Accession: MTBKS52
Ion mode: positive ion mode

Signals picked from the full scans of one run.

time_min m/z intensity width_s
8.30 113.017 9.3e0 4
8.30 128.956 4.9e1 2
8.30 228.198 3.0e1 6
8.30 100.510 2.2e1 26
8.34 241.890 1.4e1 6
8.34 112.522 1.0e1 3
8.35 158.003 2.2e1 4
8.37 600.343 1.4e1 3
8.37 293.217 7.2e0 5
8.38 547.298 2.8e1 6
8.40 112.959 1.8e1 8
8.40 565.314 1.0e1 4
8.41 111.986 2.8e1 17
8.43 299.239 1.4e1 5
8.44 241.889 2.0e1 10
8.46 113.966 6.3e1 37
8.46 115.965 2.2e1 6
8.46 547.287 1.2e1 4
8.46 114.969 1.1e1 8
8.47 141.964 4.9e1 7
8.47 156.969 2.4e1 4
8.49 154.986 1.4e1 3
8.51 111.523 1.5e1 13
8.51 184.986 1.6e1 5
8.52 172.004 1.2e1 5
8.52 112.518 9.1e0 6
8.53 112.018 4.6e1 22
8.53 145.929 1.0e1 6
8.55 147.971 8.2e0 4
8.56 117.961 9.2e0 5
8.57 102.016 9.3e0 3
8.57 387.179 1.9e1 3
8.57 114.973 1.2e1 4
8.58 387.189 1.5e1 5
8.59 130.966 5.6e1 3
8.59 113.059 8.1e0 7
8.62 141.960 4.1e1 7
8.62 139.986 2.3e1 4
8.62 154.986 1.8e1 4
8.62 111.518 1.1e1 5
8.62 143.957 1.6e1 4
8.62 140.998 1.0e1 5
8.63 111.522 1.7e1 7
8.63 156.984 1.2e1 5
8.63 165.988 9.1e0 7
8.63 110.521 8.1e0 6
8.63 114.015 7.1e0 4
8.64 115.965 1.8e1 4
8.65 186.958 5.3e1 5
8.65 100.509 2.5e1 19
8.65 171.998 2.3e1 8
8.65 169.979 1.7e1 6
8.66 129.958 7.5e0 3
8.68 141.964 5.0e1 5
8.69 100.011 9.1e0 7
8.69 176.968 7.1e0 4
8.70 153.988 9.1e0 4
8.72 186.962 5.1e1 7
8.73 115.970 1.4e1 3
8.73 391.283 7.2e0 3
8.74 165.986 9.1e0 6
8.76 112.520 1.1e1 5
8.78 159.965 2.0e1 7
8.79 110.020 3.0e1 26
8.79 169.980 2.1e1 9
8.79 111.984 2.5e1 22
8.79 241.890 2.0e1 4
8.79 303.896 1.0e1 3
8.80 199.989 8.1e0 3
8.82 130.967 5.1e1 7
8.84 113.020 1.3e1 3
8.84 100.011 8.1e0 2
8.86 112.965 1.4e1 6
8.88 111.523 1.3e1 3
8.89 186.960 5.4e1 9
8.89 128.952 4.7e1 14
8.90 141.960 4.0e1 14
8.90 176.974 1.0e1 3
8.90 182.977 1.3e1 4
8.94 139.989 1.8e1 7
8.94 171.994 1.4e1 5
8.95 113.015 1.3e1 3
8.95 149.953 9.1e0 8
8.97 100.014 8.1e0 5
8.99 184.985 1.4e1 5
9.00 143.962 1.5e1 5
9.01 100.512 1.4e1 5
9.01 114.971 1.0e1 6
9.01 488.270 4.3e1 12
9.01 476.277 8.4e0 3
9.02 263.085 9.3e0 5
9.03 113.967 5.5e1 11
9.03 281.102 5.5e1 8
9.03 426.151 1.1e1 3
9.03 829.294 1.1e1 5
9.03 260.015 1.0e1 3
9.04 389.197 6.2e1 9
9.04 369.171 3.5e1 6
9.04 489.114 2.6e1 6
9.04 797.355 1.7e1 3
